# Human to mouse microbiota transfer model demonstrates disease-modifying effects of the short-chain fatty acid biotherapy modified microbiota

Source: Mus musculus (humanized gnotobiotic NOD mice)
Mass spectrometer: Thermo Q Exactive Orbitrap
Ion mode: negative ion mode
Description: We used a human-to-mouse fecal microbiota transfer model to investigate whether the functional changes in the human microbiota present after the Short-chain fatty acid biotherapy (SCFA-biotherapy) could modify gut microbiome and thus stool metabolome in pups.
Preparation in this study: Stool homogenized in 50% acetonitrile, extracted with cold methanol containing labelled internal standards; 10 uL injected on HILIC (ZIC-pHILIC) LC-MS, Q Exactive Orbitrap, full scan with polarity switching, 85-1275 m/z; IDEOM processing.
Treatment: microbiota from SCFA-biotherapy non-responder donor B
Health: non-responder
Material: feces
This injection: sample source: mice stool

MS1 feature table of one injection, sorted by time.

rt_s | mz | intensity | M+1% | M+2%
622 | 100.040 | 3.9e5 | - | -
622 | 289.165 | 3.9e5 | - | -
622 | 253.131 | 3.8e5 | - | -
622 | 225.124 | 3.1e5 | - | -
623 | 317.136 | 1.8e6 | - | -
623 | 284.044 | 6.9e5 | - | -
623 | 199.098 | 5.7e5 | - | -
623 | 120.552 | 5.2e5 | - | -
623 | 401.108 | 4.8e5 | - | -
623 | 155.082 | 4.3e5 | - | -
623 | 94.030 | 3.5e5 | - | -
623 | 450.068 | 3.4e5 | - | -
623 | 209.047 | 3.3e5 | - | -
623 | 202.097 | 1.5e6 | - | -
623 | 363.141 | 1.4e6 | - | -
623 | 157.050 | 1.0e6 | - | -
623 | 87.009 | 6.3e5 | - | -
623 | 424.140 | 3.9e5 | - | -
623 | 375.087 | 3.4e5 | - | -
623 | 122.025 | 3.1e5 | - | -
623 | 370.114 | 2.9e5 | - | -
624 | 271.082 | 1.4e6 | - | -
624 | 326.109 | 6.0e5 | - | -
624 | 232.028 | 4.0e5 | - | -
624 | 187.036 | 3.7e5 | - | -
624 | 445.190 | 3.0e5 | - | -
625 | 338.110 | 1.8e6 | - | -
625 | 297.109 | 1.7e6 | - | -
625 | 428.086 | 1.0e6 | - | -
625 | 158.064 | 4.3e5 | - | -
625 | 196.028 | 3.5e5 | - | -
625 | 413.107 | 3.2e5 | - | -
625 | 122.072 | 3.1e5 | - | -
625 | 153.030 | 3.1e5 | - | -
625 | 291.018 | 3.0e5 | - | -
625 | 215.066 | 2.9e5 | - | -
626 | 263.023 | 5.2e5 | - | -
626 | 277.217 | 4.7e5 | - | -
627 | 127.040 | 1.1e6 | - | -
627 | 417.150 | 8.2e5 | - | -
627 | 87.008 | 5.3e5 | - | -
627 | 294.084 | 4.9e5 | - | -
627 | 258.146 | 4.0e5 | - | -
627 | 202.114 | 3.9e5 | - | -
627 | 263.065 | 3.9e5 | - | -
627 | 342.149 | 3.7e5 | - | -
627 | 136.040 | 3.3e5 | - | -
627 | 273.080 | 3.1e5 | - | -
627 | 197.056 | 2.9e5 | - | -
627 | 228.006 | 2.6e5 | - | -
628 | 385.092 | 1.8e6 | 25 | -
628 | 205.035 | 1.5e6 | - | -
628 | 192.043 | 9.2e5 | - | -
628 | 186.041 | 4.1e5 | - | -
628 | 193.072 | 2.8e5 | - | -
629 | 171.103 | 9.1e5 | - | -
629 | 202.110 | 7.5e5 | - | -
629 | 308.080 | 5.5e5 | - | -
629 | 224.965 | 4.2e5 | - | -
629 | 225.044 | 4.0e5 | - | -
629 | 352.103 | 3.0e5 | - | -
629 | 361.095 | 2.8e5 | - | -
630 | 166.054 | 1.5e6 | - | -
630 | 192.088 | 8.2e5 | - | -
630 | 277.038 | 7.5e5 | - | -
630 | 316.151 | 7.1e5 | - | -
630 | 193.051 | 7.1e5 | - | -
630 | 351.156 | 5.8e5 | - | -
630 | 271.102 | 5.8e5 | - | -
630 | 436.145 | 3.0e5 | - | -
630 | 266.067 | 2.7e5 | - | -
631 | 283.094 | 2.2e6 | - | -
631 | 396.189 | 1.3e6 | 32 | -
631 | 155.035 | 1.3e6 | - | -
631 | 173.045 | 1.2e6 | - | -
631 | 159.535 | 6.9e5 | - | -
631 | 191.013 | 6.8e5 | - | -
631 | 364.125 | 6.5e5 | - | -
631 | 399.151 | 5.3e5 | - | -
631 | 389.172 | 5.0e5 | - | -
631 | 413.161 | 4.6e5 | - | -
631 | 300.106 | 4.0e5 | - | -
632 | 133.050 | 2.7e6 | 10 | -
632 | 94.981 | 1.9e6 | - | -
632 | 508.166 | 6.0e5 | - | -
632 | 140.035 | 3.2e5 | - | -
633 | 364.151 | 1.9e6 | 31 | -
633 | 526.177 | 1.8e6 | - | -
633 | 181.572 | 1.0e6 | - | -
633 | 307.104 | 7.4e5 | - | -
633 | 108.050 | 7.2e5 | - | -
633 | 481.203 | 6.8e5 | - | -
633 | 307.049 | 6.1e5 | - | -
633 | 229.108 | 5.2e5 | - | -
633 | 265.067 | 5.1e5 | - | -
633 | 478.112 | 4.6e5 | - | -
633 | 476.086 | 4.6e5 | - | -
633 | 329.135 | 4.3e5 | - | -
633 | 348.129 | 3.6e5 | - | -
633 | 173.056 | 3.3e5 | - | -
633 | 213.077 | 3.2e5 | - | -
633 | 401.108 | 2.8e5 | - | -
633 | 427.133 | 1.5e6 | - | -
633 | 387.140 | 1.3e6 | - | -
633 | 268.044 | 1.1e6 | 30 | -
633 | 366.138 | 7.7e5 | - | -
633 | 233.010 | 5.2e5 | - | -
633 | 230.103 | 4.8e5 | - | -
633 | 246.989 | 4.4e5 | - | -
633 | 185.064 | 4.0e5 | - | -
633 | 130.051 | 3.3e5 | - | -
633 | 441.103 | 2.9e5 | - | -
633 | 201.050 | 2.8e5 | - | -
634 | 455.178 | 1.5e6 | 27 | -
634 | 480.171 | 7.0e5 | - | -
634 | 368.146 | 7.0e5 | - | -
634 | 490.155 | 6.6e5 | - | -
634 | 509.198 | 6.0e5 | - | -
634 | 317.087 | 5.9e5 | - | -
634 | 279.127 | 4.1e5 | - | -
634 | 191.020 | 3.8e5 | - | -
634 | 331.013 | 3.6e5 | - | -
634 | 372.130 | 3.1e5 | - | -
635 | 537.124 | 1.9e6 | 35 | -
635 | 286.054 | 1.5e6 | - | -
635 | 345.080 | 1.1e6 | - | -
635 | 342.131 | 8.1e5 | - | -
635 | 268.561 | 6.0e5 | - | -
635 | 473.178 | 5.7e5 | - | -
635 | 239.104 | 4.1e5 | - | -
635 | 406.130 | 3.9e5 | - | -
635 | 308.036 | 3.3e5 | - | -
635 | 140.071 | 3.3e5 | - | -
635 | 227.104 | 2.7e5 | - | -
635 | 376.116 | 2.6e5 | - | -
636 | 407.130 | 1.8e6 | - | -
636 | 264.046 | 1.3e6 | - | -
636 | 227.039 | 8.3e5 | - | -
636 | 248.017 | 6.3e5 | - | -
636 | 527.181 | 5.6e5 | - | -
636 | 434.130 | 5.2e5 | - | -
636 | 432.150 | 4.7e5 | - | -
636 | 234.098 | 4.6e5 | - | -
636 | 316.103 | 4.4e5 | - | -
636 | 376.161 | 4.2e5 | - | -
636 | 318.119 | 4.1e5 | - | -
636 | 201.995 | 4.0e5 | - | -
636 | 141.056 | 3.7e5 | - | -
636 | 277.129 | 3.3e5 | - | -
637 | 370.060 | 1.6e6 | - | -
637 | 197.118 | 1.2e6 | - | -
637 | 325.103 | 6.8e5 | - | -
637 | 180.044 | 6.3e5 | - | -
637 | 205.080 | 4.7e5 | - | -
637 | 362.116 | 4.7e5 | - | -
637 | 253.102 | 4.6e5 | - | -
637 | 295.104 | 4.6e5 | - | -
637 | 180.052 | 4.5e5 | - | -
637 | 150.056 | 4.0e5 | - | -
637 | 243.098 | 3.4e5 | - | -
638 | 243.124 | 1.9e6 | 26 | -
638 | 149.045 | 1.5e6 | - | -
638 | 120.552 | 5.3e5 | - | -
638 | 250.094 | 3.3e5 | - | -
639 | 423.162 | 8.4e5 | - | -
639 | 530.150 | 7.8e5 | - | -
639 | 237.098 | 7.2e5 | - | -
639 | 267.018 | 4.3e5 | - | -
639 | 129.056 | 4.3e5 | - | -
639 | 167.035 | 3.5e5 | - | -
639 | 112.040 | 3.0e5 | - | -
639 | 122.025 | 2.8e5 | - | -
639 | 270.110 | 2.7e5 | - | -
640 | 167.002 | 1.6e6 | - | -
640 | 243.018 | 1.3e6 | - | -
640 | 188.101 | 5.1e5 | - | -
640 | 394.135 | 4.7e5 | - | -
640 | 381.166 | 4.5e5 | - | -
640 | 103.040 | 3.4e5 | - | -
640 | 184.073 | 3.4e5 | - | -
641 | 173.093 | 2.3e6 | - | -
641 | 268.059 | 1.2e6 | - | -
641 | 339.072 | 1.2e6 | - | -
641 | 595.129 | 9.4e5 | - | -
641 | 162.077 | 8.3e5 | - | -
641 | 142.051 | 7.5e5 | - | -
641 | 403.124 | 6.3e5 | - | -
641 | 198.077 | 4.4e5 | - | -
642 | 187.072 | 1.4e6 | - | -
642 | 227.014 | 1.2e6 | - | -
642 | 330.167 | 8.6e5 | - | -
642 | 238.072 | 8.1e5 | - | -
642 | 368.098 | 6.2e5 | - | -
642 | 399.151 | 5.9e5 | - | -
642 | 328.152 | 4.9e5 | - | -
642 | 126.019 | 3.1e5 | - | -
643 | 237.062 | 1.6e6 | - | -
643 | 303.072 | 1.4e6 | - | -
643 | 306.119 | 1.2e6 | - | -
643 | 221.012 | 1.0e6 | - | -
